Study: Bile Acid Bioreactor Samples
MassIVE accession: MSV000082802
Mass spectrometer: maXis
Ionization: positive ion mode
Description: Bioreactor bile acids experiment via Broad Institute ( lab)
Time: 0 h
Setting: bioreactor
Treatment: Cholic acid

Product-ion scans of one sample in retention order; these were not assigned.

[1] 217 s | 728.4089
data = {728.4102: 9999, 230.1128: 6596, 244.1309: 4262, 285.1437: 2946, 229.1552: 2298, 398.2266: 1549, 186.1239: 1514, 428.2109: 1078, 215.1399: 835, 129.1018: 714, 245.1412: 684, 455.2380: 668, 483.2265: 633, 500.2590: 633, 331.1605: 608, 199.1228: 592, 286.1467: 592, 497.3070: 582, 227.0935: 572, 243.1340: 572, 314.1724: 572, 244.1655: 552, 203.1210: 547, 211.1417: 547, 213.1186: 547, 187.1049: 542, 231.1158: 542, 183.1477: 527, 263.1208: 521, 429.2158: 501, 110.0747: 496, 345.1832: 496, 711.4045: 496, 375.1794: 486, 217.0770: 481, 485.2723: 476}

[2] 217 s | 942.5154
data = {942.5113: 9999, 244.1303: 3176, 230.1129: 3081, 383.1942: 2246, 724.3889: 2123, 496.2778: 1953, 440.2468: 1554, 341.1867: 1289, 244.0948: 1279, 625.3228: 1119, 204.0865: 1033, 397.2039: 967, 169.1288: 948, 497.2728: 862, 924.5016: 862, 596.3257: 796, 369.2188: 777, 643.3218: 768, 261.1209: 758, 292.1203: 720, 441.2430: 720, 485.2109: 711, 595.3330: 711, 457.2205: 701, 725.3683: 682, 186.1241: 654, 527.2172: 635, 694.8423: 635, 234.1105: 626, 838.3323: 626, 215.1412: 616, 586.2679: 616, 865.4379: 597, 192.1035: 588, 811.4194: 588, 168.0645: 578}

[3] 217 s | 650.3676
data = {230.1138: 9999, 229.1506: 3227, 326.2079: 3127, 244.1300: 2717, 428.2133: 2224, 329.1831: 1584, 331.1579: 1478, 120.0798: 1238, 214.1150: 1115, 341.1862: 1091, 230.1580: 1080, 201.1207: 927, 159.0945: 862, 186.1245: 810, 323.1690: 810, 314.1676: 757, 468.2445: 704, 215.1364: 687, 226.1155: 687, 157.1372: 680, 429.2079: 675, 231.1096: 669, 200.1324: 616, 155.0836: 598, 266.1274: 598, 279.1410: 593, 284.1210: 587, 214.0903: 575, 227.1051: 575, 211.1420: 552, 555.7691: 552, 229.1212: 546, 324.1719: 546, 630.3611: 534, 357.1590: 528, 169.1386: 522}

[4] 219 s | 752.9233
data = {215.1388: 9999, 653.3593: 9052, 751.3671: 7231, 654.3625: 3364, 489.2337: 2741, 635.3517: 2306, 453.2461: 2084, 636.3442: 1506, 316.1860: 1492, 344.1801: 1185, 638.3499: 1095, 588.3004: 1088, 216.1404: 947, 655.3644: 938, 263.1371: 920, 340.1603: 879, 230.1110: 861, 522.2671: 773, 226.1196: 773, 689.4348: 769, 545.2924: 591, 540.2729: 563, 541.2875: 544, 425.2490: 543, 625.3723: 527, 490.2305: 507, 637.3425: 470, 244.1294: 435, 546.2935: 433, 454.2439: 424}

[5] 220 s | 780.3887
data = {780.3854: 9999, 341.1782: 2812, 244.1287: 2042, 681.3259: 1900, 211.1431: 1054, 215.1369: 1027, 230.1138: 967, 229.1508: 895, 272.1633: 841, 300.1522: 830, 212.1060: 819, 733.3945: 814, 344.1889: 797, 430.6988: 688, 342.1836: 683, 247.1213: 677, 263.1347: 650, 217.1263: 639, 410.1968: 639, 338.1301: 590, 428.2130: 579, 567.3179: 557, 245.1649: 524, 213.1237: 519, 270.1519: 513, 409.2163: 508, 485.2329: 508, 582.3558: 508, 533.1713: 502, 550.2935: 497, 607.3068: 475, 217.0809: 470, 654.3737: 470, 245.1297: 464, 312.1545: 464, 355.1578: 464}

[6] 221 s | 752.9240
data = {215.1390: 9999, 653.3604: 8300, 654.3630: 3327, 751.3657: 3191, 453.2447: 2219, 689.4316: 1919, 316.1866: 1847, 635.3508: 1706, 638.3482: 1300, 636.3411: 1184, 216.1425: 1140, 489.2343: 1053, 550.2877: 850, 340.1593: 848, 230.1139: 818, 655.3637: 752, 540.2764: 740, 588.3023: 728, 545.2895: 678, 637.3483: 648, 385.2427: 619, 344.1820: 601, 690.4366: 573, 263.1380: 533, 331.1634: 524, 522.2695: 523, 226.1183: 514, 607.3063: 473, 229.1510: 464, 618.3244: 450, 625.3746: 448}

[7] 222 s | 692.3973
data = {215.1391: 9999, 229.1552: 5781, 272.1613: 4455, 244.1292: 4150, 393.2505: 2873, 478.2669: 2666, 251.1485: 2500, 421.2436: 2263, 280.1644: 2025, 169.1334: 1772, 223.1548: 1531, 385.2444: 1313, 439.2911: 1207, 211.1425: 1111, 216.1414: 976, 209.0932: 974, 394.2523: 970, 440.2504: 962, 185.1655: 951, 479.2694: 946, 155.0812: 923, 197.1284: 823, 252.1533: 823, 352.2297: 790, 230.1563: 699, 689.4362: 663, 422.2493: 657, 273.1660: 651, 410.1727: 638, 255.1695: 637, 450.2724: 607, 461.2876: 591, 127.0875: 588, 263.1047: 576, 235.1089: 562, 690.4429: 553}

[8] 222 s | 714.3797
data = {714.3782: 9999, 615.3083: 1210, 229.1552: 937, 326.2053: 792, 244.1283: 632, 323.1701: 447, 186.1234: 444, 211.1383: 354, 616.3100: 336, 230.1111: 303, 217.1157: 296, 120.0818: 268, 245.1306: 262, 226.1105: 254, 314.1629: 241, 181.1010: 234, 155.0826: 233, 531.3014: 217, 344.1526: 211, 397.2057: 206, 212.1051: 204, 484.1904: 192, 184.0771: 187, 443.2231: 178, 147.0712: 173, 367.2292: 173, 425.2566: 173, 110.0700: 171, 201.1210: 167, 346.1583: 167, 212.1360: 166, 194.0486: 160, 207.1040: 160, 295.1466: 160, 712.4328: 159, 389.1472: 157}

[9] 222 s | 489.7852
data = {229.1542: 9999, 326.2060: 7372, 173.1292: 4521, 340.1623: 3957, 226.1185: 3156, 453.2448: 2309, 230.1112: 1706, 230.1607: 1650, 425.2486: 1365, 341.1675: 1293, 312.1608: 1073, 201.1230: 889, 454.2554: 853, 116.0724: 847, 134.0726: 690, 327.2139: 586, 183.1501: 571, 132.0993: 565, 195.1140: 541, 215.1409: 541, 244.1320: 496, 115.0854: 493, 245.1276: 485, 408.2204: 473, 437.2122: 467, 167.0812: 461, 213.0897: 434, 426.2507: 428}

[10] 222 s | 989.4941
data = {440.2499: 9999, 229.1565: 3354, 989.4958: 2240, 441.2524: 1859, 530.2936: 1072, 230.1556: 887, 230.1101: 800, 442.2581: 718, 212.1029: 694, 550.2467: 691, 215.1404: 651, 762.3431: 539, 551.2515: 493, 761.3397: 441}

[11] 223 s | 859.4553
data = {344.1806: 9999, 588.3043: 6684, 229.1562: 5732, 589.3040: 3183, 659.3405: 2976, 859.4540: 2142, 227.1034: 2008, 230.1131: 1952, 516.2852: 1929, 345.1835: 1833, 215.1420: 1698, 428.2117: 1698, 245.1294: 1675, 369.2108: 1675, 530.2913: 1634, 244.1285: 1618, 316.1631: 1310, 491.2440: 1285, 212.1069: 1269, 230.1589: 1135, 531.3021: 1119, 183.1478: 1039, 471.2272: 1008, 440.2440: 992, 341.1819: 968, 201.1175: 912, 375.2019: 904, 851.3895: 881, 856.3824: 873, 213.1206: 817, 841.4583: 817, 229.1191: 801, 430.2109: 778, 278.1458: 762, 185.1631: 738, 488.2902: 738}

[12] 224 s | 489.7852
data = {229.1547: 9999, 326.2068: 7353, 173.1277: 5112, 226.1175: 3442, 340.1618: 3230, 453.2439: 2536, 116.0694: 2136, 327.2116: 1172, 425.2492: 1108, 134.0719: 842, 341.1558: 795, 426.2532: 768, 454.2381: 758, 230.1585: 718, 201.1247: 714, 213.1216: 674, 215.1406: 657, 183.1098: 623, 203.1022: 613, 102.0552: 566, 200.1370: 566, 408.2279: 522, 195.1142: 515, 120.0770: 505, 283.1320: 492, 110.0704: 489, 177.1093: 485, 206.0877: 485, 244.1378: 455, 275.1528: 451, 230.1156: 448, 155.0836: 445, 167.0795: 435, 86.0928: 421, 263.1406: 421, 243.1440: 414}

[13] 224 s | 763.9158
data = {215.1378: 9999, 229.1533: 5375, 763.9066: 4126, 760.4115: 3108, 244.1330: 2946, 230.1135: 2622, 653.3581: 2595, 316.1880: 2522, 590.3094: 2486, 346.1904: 2289, 245.1287: 2116, 344.1819: 2081, 340.1577: 2036, 216.1430: 1775, 654.3544: 1693, 453.2445: 1612, 530.3029: 1567, 531.2991: 1405, 173.1281: 1378, 545.3052: 1324, 761.4121: 1324, 341.1803: 1261, 761.4618: 1252, 589.3114: 1234, 345.1939: 1198, 377.2390: 1135, 663.8570: 1135, 213.1224: 1090, 213.0863: 1072, 186.1225: 1036, 361.1899: 1000, 324.1637: 964, 594.3417: 964, 665.3599: 928, 635.3375: 919, 655.3676: 910}

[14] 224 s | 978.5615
data = {326.2066: 9999, 653.3621: 4094, 975.4830: 3066, 650.2714: 2093, 654.3695: 2026, 978.5656: 1885, 530.3014: 1671, 415.2149: 1348, 778.4567: 1321, 428.2165: 1290, 229.1565: 1222, 327.2033: 1206, 651.2823: 1206, 509.2045: 1149, 976.4895: 1044, 635.3441: 882, 699.3856: 746, 522.2646: 736, 860.4130: 705, 636.3298: 699, 622.2838: 674, 341.1794: 663, 637.3562: 642, 230.1136: 616, 453.2473: 611, 505.2538: 574, 201.1090: 569, 440.2896: 522, 601.3691: 512, 211.1431: 507, 454.2301: 507, 584.3309: 507, 520.2424: 496, 244.1228: 465, 779.4459: 449, 227.1187: 444}

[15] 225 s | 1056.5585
data = {1056.5559: 9999, 843.4460: 4917, 844.4468: 2145, 610.3209: 1743, 709.3862: 1671, 838.4299: 1169, 710.3893: 980, 496.2723: 855, 925.4588: 835, 397.2089: 710, 284.1210: 691, 626.3137: 526, 611.3279: 471, 428.2065: 456, 497.2406: 447, 497.2736: 443, 625.3205: 399, 845.4703: 373, 530.2988: 366, 230.1113: 337, 839.4509: 331, 712.3541: 327, 560.3123: 296, 341.1837: 274, 845.4238: 274, 593.2958: 256, 229.1511: 252, 711.4085: 243, 846.4575: 237, 926.4725: 237, 582.3168: 221, 681.3949: 217, 342.1877: 213, 613.3311: 208, 1052.4304: 206, 398.2065: 202}

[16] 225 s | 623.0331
data = {623.0329: 9999, 540.0059: 7154, 477.9879: 3333, 558.0184: 2305, 475.9948: 1497, 393.9699: 1198, 455.9876: 1080, 413.9769: 881, 415.9720: 868, 541.0051: 727, 383.2302: 672, 331.9521: 639, 217.1332: 630, 457.9814: 551, 245.1277: 545, 351.9592: 527, 229.1532: 499, 289.9432: 478}

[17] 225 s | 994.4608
data = {376.1871: 9999, 994.4528: 6313, 619.2740: 6166, 261.1229: 4440, 618.2869: 3369, 489.2687: 2168, 377.1877: 1955, 620.2767: 1941, 879.3864: 1642, 591.2803: 1406, 505.2047: 1332, 601.2623: 1081, 506.1883: 995, 880.3926: 939, 602.2600: 851, 490.2713: 696, 233.1291: 687, 878.3946: 576, 262.1281: 521, 621.2706: 503, 488.1770: 439, 592.2851: 430, 358.1337: 426, 359.1127: 420, 716.3364: 403}

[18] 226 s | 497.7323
data = {116.0702: 9999, 136.0751: 5864, 233.1275: 2817, 261.1232: 2335, 120.0815: 1852, 359.1205: 1459, 117.0708: 1389, 244.0930: 1377, 229.1515: 1307, 185.0524: 1299, 211.1437: 1192, 279.1303: 1180, 217.1325: 1028, 198.0873: 1003, 247.1043: 987, 389.2225: 905, 230.1124: 885, 261.1609: 873, 443.1537: 873, 248.1417: 852, 245.1169: 848, 358.1343: 844, 489.1688: 844, 215.1405: 819, 263.1352: 807, 255.1693: 803, 478.1884: 799, 342.0971: 729, 234.1310: 713, 262.1286: 701, 331.1245: 701, 492.1736: 684, 137.0775: 680, 328.1113: 672, 173.1257: 663, 235.1498: 635}

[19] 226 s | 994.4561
data = {376.1855: 9999, 619.2731: 6181, 261.1251: 4790, 994.4564: 3835, 377.1903: 2873, 879.3996: 2583, 618.2904: 2073, 620.2780: 1998, 489.2678: 1874, 506.1921: 1427, 505.2016: 1406, 230.1110: 1251, 591.2749: 1136, 233.1246: 933, 601.2485: 912, 880.3984: 709, 574.2604: 669, 602.2656: 660, 359.1225: 654, 262.1282: 651, 378.1875: 640, 490.2746: 577, 488.1798: 551, 590.2918: 531, 522.2615: 519, 584.2278: 502, 878.3895: 500, 504.2394: 491, 229.1557: 476, 341.1803: 471, 391.1605: 459, 358.1281: 439, 389.2310: 416, 446.2061: 416}

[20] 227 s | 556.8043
data = {230.1127: 9999, 360.1925: 3720, 229.1554: 2295, 116.0713: 2181, 332.1455: 2125, 227.1049: 2093, 136.0750: 1753, 365.2175: 1166, 244.1666: 1153, 199.1415: 1147, 245.1241: 1091, 342.1934: 1091, 171.1516: 1059, 486.2659: 1022, 199.1110: 933, 195.1100: 920, 183.1478: 876, 217.1281: 857, 460.2079: 851, 215.1411: 839, 314.1292: 814, 155.0811: 807, 133.0607: 750, 456.2661: 668, 231.1204: 637, 244.1302: 630, 185.1664: 618, 263.1395: 618, 237.1601: 612, 472.2848: 586, 393.2175: 580, 172.1495: 574, 115.0891: 567, 240.1671: 567, 343.1841: 555, 121.0892: 536}

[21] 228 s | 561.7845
data = {230.1146: 9999, 136.0751: 9252, 235.1441: 7441, 217.1335: 6567, 245.1274: 3567, 263.1374: 3288, 337.2236: 2386, 231.1158: 1656, 430.7196: 1648, 360.1930: 1644, 227.1054: 1509, 244.1284: 1271, 199.1072: 1239, 365.2189: 1028, 171.1524: 1005, 137.0806: 1001, 346.1632: 929, 120.0792: 870, 218.1386: 865, 236.1480: 854, 229.1548: 842, 342.1825: 838, 347.1633: 798, 199.1496: 770, 455.2689: 735, 197.1311: 715, 519.2531: 691, 246.1364: 643, 213.0825: 635, 343.1947: 619, 366.2170: 612, 431.2151: 608, 187.1060: 572, 233.1260: 564, 328.1421: 552, 468.2502: 544}

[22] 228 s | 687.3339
data = {229.1560: 9999, 440.2488: 2639, 230.1597: 1561, 212.1080: 1339, 230.1122: 1326, 312.1919: 1175, 217.0815: 1017, 288.1224: 1010, 524.3474: 785, 566.3616: 752, 213.1244: 715, 197.1306: 701, 684.3741: 658, 244.1238: 614, 312.1140: 608, 343.1987: 601, 441.2437: 571, 213.1024: 557, 326.2069: 557, 647.3028: 554, 428.2150: 537, 186.1226: 507, 116.0708: 460, 217.1322: 460, 534.2201: 446, 331.1627: 440, 211.1398: 433, 451.3001: 433, 326.1803: 403}

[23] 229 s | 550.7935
data = {230.1134: 9999, 365.2184: 2380, 337.2241: 2304, 235.1442: 1483, 231.1164: 1163, 136.0754: 1141, 213.0874: 1067, 263.1381: 833, 245.1288: 745, 217.1329: 722, 183.1490: 674, 338.2263: 543, 399.2028: 543, 252.1338: 498, 155.0831: 441}

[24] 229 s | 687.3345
data = {229.1548: 9999, 440.2494: 3444, 217.0826: 1448, 230.1585: 1317, 212.1024: 1290, 288.1197: 778, 441.2538: 697, 619.2713: 583, 423.2234: 460, 343.1970: 410}

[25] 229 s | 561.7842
data = {235.1440: 9999, 230.1127: 6913, 217.1334: 5986, 136.0752: 5883, 245.1208: 3022, 263.1404: 2279, 213.0876: 1700, 337.2224: 1305, 218.1336: 1187, 236.1471: 1164, 430.7181: 1009, 342.1767: 858, 229.1505: 839, 231.1149: 809, 137.0784: 704, 431.2192: 631, 360.1835: 615, 86.0947: 585, 244.1249: 565, 365.2164: 559, 120.0806: 556, 455.2617: 516, 233.1300: 490, 199.1439: 444, 171.1512: 428, 227.1032: 411}

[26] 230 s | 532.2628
data = {229.1546: 9999, 155.0820: 2407, 230.1590: 1916, 532.2556: 1166, 245.0901: 1108, 120.0819: 1063, 116.0727: 999, 244.1262: 935, 183.1499: 929, 199.1433: 924, 284.1228: 843, 171.1478: 808, 187.1049: 785, 399.1986: 774, 217.1372: 721, 239.1381: 704, 326.1979: 699, 530.3019: 646, 277.0692: 641, 468.2856: 623, 395.1659: 612, 302.1534: 589, 167.0751: 583, 127.0842: 543, 213.1252: 531, 259.1040: 531, 418.2021: 525, 243.1302: 520, 273.0910: 491, 394.1510: 473, 119.0331: 462, 363.1707: 462, 219.1358: 456, 243.0701: 456, 208.0719: 450, 467.7309: 450}

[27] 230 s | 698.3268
data = {229.1538: 9999, 217.0808: 4008, 440.2455: 2639, 288.1174: 1987, 230.1591: 1571, 212.1030: 1445, 244.1284: 1082, 326.2052: 1055, 343.1987: 758, 462.2297: 664, 698.3322: 649, 169.0961: 646, 230.1162: 598, 189.0852: 586, 554.7714: 520, 215.1373: 492, 428.2114: 469, 383.2253: 464}

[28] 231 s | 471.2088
data = {229.1544: 9999, 120.0805: 2717, 171.0740: 1882, 245.1175: 1468, 217.1355: 1426, 217.0853: 1147, 382.1306: 1055, 219.1542: 1030, 185.0938: 1004, 463.7126: 987, 183.1463: 945, 293.0970: 895, 189.0896: 861, 345.0707: 844, 114.1031: 818, 194.1102: 818, 309.1536: 785, 213.1019: 776, 454.7622: 751, 197.1248: 734, 169.0956: 726, 209.0861: 666, 213.1328: 658, 226.1128: 641, 302.1240: 591, 281.0939: 582, 284.1563: 565, 326.1621: 565, 393.2870: 565, 434.2735: 565, 147.0772: 557, 204.1001: 557, 227.1224: 557, 246.1295: 548, 361.1785: 540, 394.2574: 532}

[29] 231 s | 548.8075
data = {230.1135: 9999, 365.2161: 2168, 337.2225: 2154, 235.1443: 1391, 136.0745: 987, 263.1383: 980, 231.1156: 849, 213.0872: 815, 217.1337: 785, 245.1280: 698, 183.1478: 544, 252.1354: 489, 133.0607: 433}

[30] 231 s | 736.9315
data = {213.1233: 9999, 214.1250: 1655, 229.1503: 1388, 230.1143: 1122, 230.1542: 560, 244.1271: 556, 245.1307: 511, 147.0745: 501, 116.0674: 452, 344.1742: 448, 326.2035: 412}

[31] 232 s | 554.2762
data = {230.1129: 9999, 337.2239: 2297, 231.1139: 1957, 136.0750: 1727, 235.1434: 1655, 365.2156: 1288, 213.0869: 1235, 252.1340: 1221, 217.1340: 1210, 116.0704: 1141, 338.2264: 1032, 183.1519: 886, 263.1365: 870, 366.2219: 836, 155.0803: 784, 236.1474: 737, 245.1281: 702, 229.1549: 572, 232.1189: 547, 233.1252: 474, 399.1994: 409, 211.1427: 401}

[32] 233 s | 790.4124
data = {383.2284: 9999, 790.4058: 5268, 229.1565: 4956, 384.2322: 1986, 217.1370: 1723, 261.1184: 1649, 627.3462: 1504, 155.0802: 1142, 530.2973: 1100, 343.1620: 1044, 233.1254: 993, 230.1132: 960, 286.1815: 792, 245.1112: 745, 136.0750: 716, 390.1817: 679, 312.1894: 669, 245.1306: 665, 371.1567: 660, 120.0782: 646, 440.2489: 646, 531.2989: 641, 230.1587: 637, 496.2785: 623, 754.3683: 604, 244.1324: 600, 252.1372: 595, 505.2527: 562, 246.1417: 539, 562.2757: 539, 284.1212: 534, 753.3768: 534, 231.1585: 525, 214.0910: 511, 669.3595: 511, 183.1445: 501}

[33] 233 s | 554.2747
data = {230.1127: 9999, 337.2209: 2595, 365.2159: 2386, 136.0751: 2145, 231.1139: 2062, 235.1448: 1589, 213.0876: 1544, 263.1384: 1335, 183.1511: 1302, 116.0698: 1262, 338.2259: 1249, 229.1528: 1100, 217.1317: 750, 245.1250: 693, 169.1373: 685, 252.1309: 618, 507.2568: 531, 236.1462: 523, 211.1452: 514, 279.1278: 509, 360.1940: 507, 366.2182: 466}

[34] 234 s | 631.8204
data = {230.1117: 9999, 231.1163: 1527, 213.1220: 1468, 337.2214: 1461, 365.2174: 1027, 229.1530: 806, 399.2041: 649, 609.3372: 583, 183.1477: 574, 629.3649: 543, 244.1278: 426, 213.0913: 412}

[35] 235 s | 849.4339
data = {341.1839: 9999, 342.1895: 2081, 244.1284: 1597, 684.3423: 1396, 624.2490: 1147, 230.1174: 912, 229.1542: 898, 217.1124: 834, 231.1114: 634, 116.0687: 627, 428.2195: 606, 344.1797: 584, 849.4305: 584, 646.6748: 577, 324.1507: 542, 343.1847: 542, 847.4111: 535, 700.5669: 520, 186.1201: 513, 558.2404: 506, 488.2491: 485, 214.0968: 478, 285.1195: 478, 527.2845: 478, 846.4102: 478, 753.4171: 470, 460.7124: 463, 846.6868: 463, 245.1272: 456, 701.4073: 456, 711.7002: 456, 619.2808: 449, 609.3445: 442, 685.2567: 442, 601.2429: 428, 360.1938: 413}

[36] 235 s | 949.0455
data = {213.1227: 9999, 214.1264: 2096, 602.2579: 1193, 624.2552: 854, 653.3648: 854, 654.3629: 793, 946.5142: 738, 217.1190: 699, 312.1944: 665, 588.3003: 660, 403.2005: 638, 244.1279: 627, 684.3699: 538, 229.1565: 433, 516.2606: 416, 215.1259: 405, 603.2700: 405}

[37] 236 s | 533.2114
data = {229.1530: 9999, 146.0303: 3552, 229.0635: 2009, 230.1582: 1437, 277.0640: 1029, 127.0908: 723, 169.1207: 603, 129.1051: 532, 489.2595: 439}

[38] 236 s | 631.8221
data = {230.1124: 9999, 229.1545: 3347, 213.1257: 3015, 217.1325: 1774, 365.2191: 1442, 213.0839: 1067, 337.2233: 1039, 609.3481: 956, 622.0184: 901, 245.1353: 880, 133.0633: 831, 183.1495: 825, 200.1401: 818, 215.1363: 804, 230.1579: 790, 245.1150: 790, 549.2776: 790, 211.1460: 783, 599.3385: 756, 515.2822: 707, 384.1891: 686, 244.1390: 665, 360.1980: 665, 523.3083: 644, 343.1962: 603, 228.1304: 589, 599.3085: 582, 583.3269: 561, 131.0848: 554, 214.0902: 540, 326.2177: 534, 299.1093: 499, 302.1431: 499, 120.0774: 492, 201.1256: 485, 373.2170: 485}

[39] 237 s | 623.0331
data = {623.0325: 9999, 540.0066: 9239, 477.9882: 3857, 558.0152: 3027, 393.9704: 1666, 475.9926: 1628, 415.9712: 1474, 455.9871: 1378, 413.9767: 1360, 331.9532: 1095, 541.0081: 1076, 230.1120: 765, 527.1922: 756, 289.9445: 633, 351.9622: 496, 457.9820: 443, 353.9587: 434, 478.9901: 425, 333.9531: 397, 481.1866: 395, 559.0220: 395}

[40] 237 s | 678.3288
data = {229.1525: 9999, 213.1242: 5327, 440.2537: 3466, 212.1012: 2671, 230.1107: 2285, 244.1299: 1964, 534.2241: 1700, 230.1546: 1586, 326.2116: 1361, 183.1467: 1296, 245.1318: 1155, 199.0727: 1059, 441.2554: 1046, 242.1136: 1014, 647.3071: 950, 215.1411: 892, 678.3358: 867, 270.1085: 860, 480.2630: 809, 102.0572: 796, 573.3141: 789, 116.0712: 783, 648.2983: 783, 173.1295: 751, 186.1269: 751, 271.1161: 751, 214.1300: 732, 357.2140: 706, 314.1601: 693, 322.0946: 693, 675.3167: 622, 341.1844: 616, 217.1356: 610, 342.1825: 603, 272.1580: 597, 409.2334: 590}
